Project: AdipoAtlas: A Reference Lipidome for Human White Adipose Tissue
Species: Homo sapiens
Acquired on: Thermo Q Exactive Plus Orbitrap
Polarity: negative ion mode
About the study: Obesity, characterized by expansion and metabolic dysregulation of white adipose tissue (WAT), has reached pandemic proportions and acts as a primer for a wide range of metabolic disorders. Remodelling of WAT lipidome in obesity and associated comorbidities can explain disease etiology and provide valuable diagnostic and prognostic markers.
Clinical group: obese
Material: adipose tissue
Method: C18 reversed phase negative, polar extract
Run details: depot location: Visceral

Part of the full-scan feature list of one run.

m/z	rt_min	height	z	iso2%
665.592	19.88	3.4e5	-	-
796.547	19.88	3.3e5	1	-
1084.712	19.88	2.3e5	1	24
778.575	19.88	1.6e5	1	-
702.544	19.88	8.6e4	1	-
1152.700	19.88	7.8e4	-	-
846.667	19.88	4.8e4	-	-
971.721	19.88	4.4e4	1	-
313.078	19.88	4.3e4	-	-
864.534	19.88	1.3e5	-	-
1152.761	19.88	6.8e4	1	31
239.059	19.89	5.8e4	-	-
970.718	19.90	5.5e4	-	-
805.582	19.90	4.9e4	-	-
1019.734	19.90	4.8e4	-	-
865.537	19.91	5.9e4	-	-
681.578	19.93	3.6e5	1	-
707.594	19.93	2.8e5	1	14
844.662	19.93	2.1e5	-	-
682.570	19.94	2.2e5	-	-
979.633	19.95	4.7e4	1	-
680.575	19.96	7.9e5	-	-
683.575	19.96	1.1e5	1	-
716.600	19.96	8.8e4	-	-
804.578	19.96	7.1e4	-	-
758.591	19.97	1.3e5	1	15
817.615	19.97	7.7e4	-	-
843.659	19.98	4.7e5	-	-
911.646	19.98	9.6e4	1	17
644.596	19.98	6.8e4	-	-
884.599	19.98	4.3e4	1	-
845.665	20.00	6.4e4	-	-
816.612	20.01	1.6e5	-	-
628.544	20.01	1.4e5	1	-
754.575	20.01	9.9e4	1	-
717.603	20.01	5.0e4	1	-
630.540	20.03	4.7e4	1	-
730.576	20.04	4.5e4	-	-
640.579	20.05	1.3e5	-	-
992.715	20.08	5.4e4	-	-
117.056	20.10	4.1e4	-	-
797.650	20.11	1.1e5	1	-
990.709	20.12	2.6e5	1	-
819.631	20.12	7.0e4	-	-
1058.696	20.12	5.7e4	1	-
987.632	20.13	5.7e4	-	-
618.580	20.13	4.7e4	-	-
994.653	20.14	1.8e5	1	8
847.646	20.14	9.4e4	1	31
1062.640	20.14	7.8e4	1	-
925.662	20.14	8.6e5	1	18
818.627	20.14	1.4e5	-	-
655.563	20.14	1.4e5	-	-
1055.620	20.14	4.6e4	1	-
690.585	20.14	4.4e4	1	-
1130.627	20.14	4.1e4	-	-
793.615	20.15	4.5e4	-	-
750.544	20.16	7.3e4	1	17
732.575	20.16	6.3e4	1	-
654.559	20.17	2.7e5	-	-
915.634	20.17	5.7e4	1	30
682.582	20.17	4.4e4	-	-
968.710	20.18	5.2e4	1	27
656.555	20.20	9.2e4	-	-
700.528	20.20	6.2e4	-	-
134.865	20.20	9.0e5	-	-
993.649	20.21	3.4e5	-	-
854.672	20.21	2.8e5	1	16
1061.637	20.21	1.5e5	-	-
922.659	20.21	4.7e4	1	-
792.612	20.22	8.9e4	-	-
1129.624	20.22	6.9e4	-	-
844.644	20.22	4.6e4	-	-
883.690	20.27	4.3e4	-	-
636.593	20.27	9.3e4	1	-
710.630	20.36	8.3e4	-	-
821.630	20.36	7.7e4	1	-
1029.604	20.36	4.5e4	1	-
134.865	20.39	9.7e5	-	-
899.646	20.39	7.8e5	1	15
828.657	20.39	4.5e5	1	15
678.604	20.39	4.4e5	1	11
967.634	20.39	2.9e5	1	14
1035.621	20.39	1.3e5	1	-
871.690	20.39	1.3e5	-	-
115.021	20.39	8.9e4	-	-
896.644	20.39	7.9e4	1	22
771.634	20.39	7.3e4	-	-
1103.608	20.39	6.9e4	-	-
772.585	20.39	6.4e4	-	-
668.575	20.39	5.2e4	-	-
726.544	20.39	5.1e4	-	-
860.638	20.39	5.1e4	1	-
889.618	20.39	4.7e4	1	48
135.010	20.41	7.1e4	-	-
872.694	20.42	6.0e4	-	-
961.616	20.42	5.0e4	-	-
1104.611	20.42	4.5e4	-	-
640.588	20.44	4.1e4	1	-
134.865	20.46	9.4e5	-	-
704.619	20.48	1.3e5	1	-
160.976	20.51	1.5e5	-	-
239.059	20.51	6.3e4	-	-
1092.768	20.53	5.7e4	1	-
134.865	20.58	1.0e6	-	-
160.976	20.59	1.5e5	-	-
134.865	20.65	1.1e6	-	-
679.607	20.65	6.5e5	1	-
652.588	20.65	3.7e5	1	9
666.596	20.65	1.7e5	-	-
160.976	20.65	1.6e5	-	-
642.559	20.65	8.1e4	1	27
670.571	20.65	6.5e4	1	-
1004.725	20.65	6.0e4	-	-
668.592	20.65	5.6e4	1	-
693.614	20.65	5.1e4	-	-
668.575	20.65	2.7e5	-	-
695.594	20.65	9.8e4	1	-
860.695	20.65	8.6e4	1	-
669.579	20.68	1.3e5	-	-
160.976	20.76	1.6e5	-	-
624.593	20.76	7.6e4	1	-
372.901	20.76	5.1e4	-	-
640.580	20.77	2.5e5	1	27
711.558	20.77	1.2e5	1	11
667.599	20.77	1.1e5	1	-
890.693	20.77	4.5e4	1	-
782.606	20.77	4.5e4	1	-
160.976	20.86	1.5e5	-	-
1180.793	20.88	8.0e4	1	26
134.865	20.90	1.1e6	-	-
833.674	20.91	8.4e4	-	-
842.672	20.91	1.4e5	1	17
806.595	20.91	6.6e4	1	-
757.594	20.91	5.8e4	-	-
160.976	20.92	1.7e5	-	-
682.590	20.94	9.2e5	-	-
846.678	20.94	6.2e5	1	-
709.609	20.94	3.2e5	1	11
684.586	20.94	2.5e5	1	-
756.591	20.94	1.1e5	-	-
760.607	20.94	1.1e5	1	-
718.616	20.94	1.1e5	1	-
646.612	20.94	5.5e4	1	-
834.679	20.94	5.3e4	-	-
915.669	20.94	5.1e4	-	-
913.662	20.95	2.6e5	-	-
1049.637	20.97	6.5e4	1	-
112.987	20.97	5.1e4	-	-
914.666	20.98	1.4e5	-	-
1106.784	20.98	1.1e5	1	25
982.653	20.98	7.5e4	1	-
718.635	20.98	6.0e4	1	-
112.988	21.00	4.4e4	-	-
981.649	21.01	1.3e5	-	-
176.952	21.02	4.2e4	-	-
1086.728	21.03	9.5e4	-	-
239.059	21.04	5.1e4	-	-
115.920	21.06	2.6e5	-	-
1087.731	21.06	5.6e4	1	-
1018.740	21.08	3.2e5	1	22
656.575	21.14	6.0e5	1	26
115.920	21.14	3.4e5	-	-
706.635	21.14	1.6e5	1	14
734.591	21.14	6.3e4	1	-
683.594	21.15	4.9e5	1	19
872.682	21.15	1.1e5	-	-
160.976	21.18	1.7e5	-	-
718.616	21.18	7.0e4	-	-
873.686	21.18	5.3e4	1	-
216.937	21.18	4.6e4	-	-
684.586	21.19	2.0e5	-	-
560.886	21.19	4.1e4	-	-
160.976	21.22	1.6e5	-	-
191.946	21.22	5.3e4	-	-
310.931	21.23	5.5e5	-	-
792.859	21.23	5.1e4	-	-
786.842	21.23	4.9e4	-	-
136.863	21.23	7.4e5	-	-
440.889	21.23	7.8e4	-	-
886.710	21.23	4.1e4	-	-
256.955	21.24	7.8e4	-	-
138.860	21.25	1.5e5	-	-
654.596	21.28	6.7e4	-	-
885.706	21.28	6.5e4	-	-
664.625	21.29	3.5e5	1	-
694.636	21.29	6.4e4	-	-
172.958	21.30	8.9e4	-	-
846.658	21.33	7.5e4	-	-
924.675	21.34	5.8e4	-	-
858.695	21.35	4.3e4	-	-
666.631	21.35	4.2e4	-	-
856.688	21.39	2.4e5	1	-
996.668	21.43	1.4e5	-	-
1064.656	21.43	6.8e4	-	-
917.649	21.43	4.4e4	1	-
1120.800	21.43	4.2e4	-	-
160.976	21.45	1.7e5	-	-
849.661	21.45	4.9e4	-	-
927.678	21.46	4.9e5	1	15
995.665	21.46	2.2e5	-	-
1063.652	21.46	1.2e5	-	-
668.620	21.46	7.2e4	1	-
1131.640	21.46	6.6e4	1	22
1199.627	21.46	4.6e4	1	-
997.671	21.47	4.3e4	-	-
712.646	21.50	4.1e4	1	-
160.976	21.51	1.7e5	-	-
862.700	21.51	5.7e4	-	-
134.865	21.55	1.1e6	-	-
971.759	21.55	4.9e4	1	-
1061.774	21.56	4.2e4	1	-
970.756	21.58	6.7e4	-	-
671.594	21.60	1.0e5	-	-
680.619	21.61	9.2e5	1	11
672.587	21.61	6.4e4	1	-
670.591	21.62	2.3e5	-	-
160.976	21.62	1.9e5	-	-
706.635	21.62	1.1e5	-	-
697.610	21.62	9.8e4	1	-
707.638	21.66	4.8e4	-	-
679.644	21.73	2.7e5	-	-
146.961	21.74	2.3e5	-	-
668.611	21.74	1.2e5	1	-
678.640	21.75	5.8e5	-	-
680.646	21.75	7.1e4	-	-
695.630	21.75	5.2e4	-	-
424.911	21.75	4.7e4	-	-
263.877	21.77	1.2e5	-	-
652.625	21.78	7.4e4	-	-
146.961	21.83	2.1e5	-	-
160.976	21.86	1.8e5	-	-
508.876	21.86	7.8e4	-	-
720.651	21.86	5.5e4	1	-
1076.793	21.86	5.3e4	-	-
216.937	21.86	5.3e4	-	-
142.896	21.87	6.2e4	-	-
136.862	21.93	2.2e5	-	-
1075.790	21.93	6.7e4	-	-
576.863	21.96	7.4e4	-	-
873.706	21.97	5.3e4	-	-
684.606	22.00	6.1e5	-	-
984.771	22.00	1.2e5	1	21
808.613	22.00	4.5e4	-	-
492.898	22.00	4.2e4	-	-
687.606	22.01	8.1e4	1	-
695.638	22.06	1.0e6	1	4
685.610	22.06	2.8e5	-	-
711.625	22.06	2.4e5	1	13
686.602	22.06	1.9e5	-	-
901.718	22.06	6.5e4	1	-
762.622	22.06	5.5e4	1	-
720.632	22.06	4.2e4	-	-
874.709	22.06	4.1e4	-	-
900.714	22.09	1.1e5	-	-
644.851	22.09	5.0e4	-	-
438.874	22.17	4.3e4	-	-
160.935	22.23	4.4e4	-	-
662.842	22.23	4.2e4	1	-
526.866	22.24	7.5e4	-	-
530.867	22.24	5.3e4	-	-
265.875	22.27	6.2e4	-	-
436.877	22.29	1.2e5	-	-
708.826	22.29	5.4e4	-	-
216.937	22.29	5.2e4	-	-
139.007	22.30	2.8e5	-	-
650.868	22.30	2.1e5	-	-
368.889	22.30	1.4e5	-	-
988.756	22.30	4.6e4	-	-
112.983	22.31	4.7e4	-	-
998.787	22.34	1.7e5	1	26
598.854	22.34	4.7e4	-	-
727.648	22.37	4.4e4	-	-
822.628	22.37	7.5e4	1	-
734.647	22.38	5.4e4	1	-
698.622	22.39	7.5e5	1	24
725.641	22.39	2.7e5	1	-
718.855	22.39	1.5e5	-	-
776.638	22.39	6.9e4	-	-
514.893	22.46	5.4e5	-	-
786.843	22.46	8.0e4	-	-
640.839	22.46	7.3e4	-	-
583.884	22.48	4.4e4	1	-
216.937	22.52	5.1e4	-	-
582.880	22.55	3.6e5	-	-
504.864	22.55	1.2e5	-	-
364.877	22.55	7.5e4	-	-
432.865	22.55	7.2e4	-	-
572.851	22.56	1.1e5	-	-
594.854	22.56	5.7e4	-	-
370.886	22.57	4.9e4	-	-
854.830	22.59	5.0e4	-	-
605.887	22.60	5.7e4	-	-
515.896	22.60	4.9e4	-	-
228.963	22.62	9.6e4	-	-
522.914	22.62	4.8e4	-	-
506.861	22.63	4.2e4	-	-
216.937	22.65	5.5e4	-	-
134.865	22.66	1.1e6	-	-
401.925	22.66	9.7e4	-	-
1012.803	22.67	8.9e4	-	-
157.872	22.72	4.1e4	-	-
1013.806	22.74	6.0e4	-	-
1448.966	22.76	4.4e4	-	-
134.865	22.78	1.1e6	-	-
354.909	22.82	4.5e4	-	-
129.976	22.83	3.4e5	-	-
526.855	22.83	6.4e4	-	-
205.014	22.83	5.3e4	-	-
1447.963	22.83	4.6e4	-	-
158.978	22.84	1.1e6	-	-
115.920	22.84	4.4e5	-	-
137.035	22.84	8.1e4	-	-
568.840	22.84	6.5e4	-	-
160.976	22.86	1.8e5	-	-
146.966	22.87	9.4e4	-	-
420.899	22.87	4.1e4	-	-
101.934	22.88	5.1e4	-	-
570.837	22.88	4.7e4	-	-
134.866	22.89	1.1e6	-	-
181.976	22.89	4.4e4	-	-
159.975	22.90	8.3e4	-	-
216.937	22.93	5.6e4	-	-
594.842	22.93	5.5e4	-	-
226.963	22.93	4.9e4	-	-
115.920	22.94	4.4e5	-	-
100.933	22.94	3.4e5	-	-
158.975	22.95	6.3e5	-	-
1026.818	22.97	5.6e4	1	-
366.874	22.98	4.9e4	-	-
672.859	23.01	8.3e4	-	-
716.839	23.01	4.7e4	-	-
604.871	23.03	1.2e5	-	-
116.921	23.03	6.1e4	-	-
740.846	23.03	5.0e4	-	-
850.818	23.03	4.6e4	-	-
704.815	23.03	4.4e4	-	-
434.862	23.04	5.0e4	-	-
133.012	23.11	4.6e4	-	-
116.928	23.19	7.6e4	-	-
134.047	23.20	5.2e4	-	-
848.771	23.20	5.3e4	1	-
782.831	23.21	9.2e4	-	-
860.847	23.21	7.2e4	-	-
216.937	23.21	5.1e4	-	-
702.877	23.21	4.7e4	-	-
512.878	23.24	1.3e5	-	-
165.979	23.32	2.4e5	-	-
469.912	23.32	9.2e4	-	-
186.981	23.32	5.7e4	-	-
724.872	23.33	2.3e5	-	-
792.859	23.33	1.3e5	1	-
714.843	23.33	1.2e5	1	-
589.901	23.33	9.7e4	-	-
228.963	23.33	7.6e4	-	-
171.102	23.35	4.4e4	-	-
656.885	23.41	4.2e5	-	-
646.856	23.41	2.0e5	-	-
566.903	23.41	1.2e5	-	-
636.827	23.41	6.1e4	-	-
648.852	23.41	6.1e4	-	-
502.849	23.41	5.3e4	-	-
588.897	23.42	8.8e5	-	-
510.881	23.42	3.8e5	-	-
578.868	23.42	3.1e5	-	-
139.007	23.42	2.9e5	-	-
580.865	23.42	1.0e5	-	-
634.890	23.42	8.8e4	-	-
537.900	23.42	7.5e4	-	-
137.024	23.43	9.4e4	-	-
500.852	23.43	8.1e4	-	-
458.868	23.43	5.0e4	-	-
115.920	23.49	3.9e5	-	-
231.931	23.54	1.8e5	-	-
158.978	23.55	1.1e6	-	-
1324.935	23.56	5.8e4	1	-
205.014	23.60	5.8e4	-	-
1323.932	23.60	5.0e4	-	-
158.978	23.64	1.1e6	-	-
205.014	23.67	5.9e4	-	-
160.976	23.69	1.5e5	-	-
138.019	23.77	7.7e4	-	-
112.999	23.79	4.4e4	-	-
112.982	23.80	4.7e4	-	-
1337.947	23.80	4.2e4	1	42
205.014	23.80	4.1e4	-	-
158.978	23.84	1.1e6	-	-
657.888	23.84	5.2e4	-	-
636.827	23.91	4.8e4	-	-
115.920	23.91	3.1e5	-	-
860.847	23.94	7.2e4	-	-
263.877	23.94	5.8e4	-	-
792.859	23.95	1.3e5	-	-
782.831	23.95	7.6e4	-	-
740.846	23.95	5.0e4	-	-
854.830	23.95	4.6e4	-	-
850.818	23.97	4.5e4	-	-
714.843	23.98	1.1e5	-	-
786.843	23.98	5.7e4	1	-
570.837	23.98	4.4e4	-	-
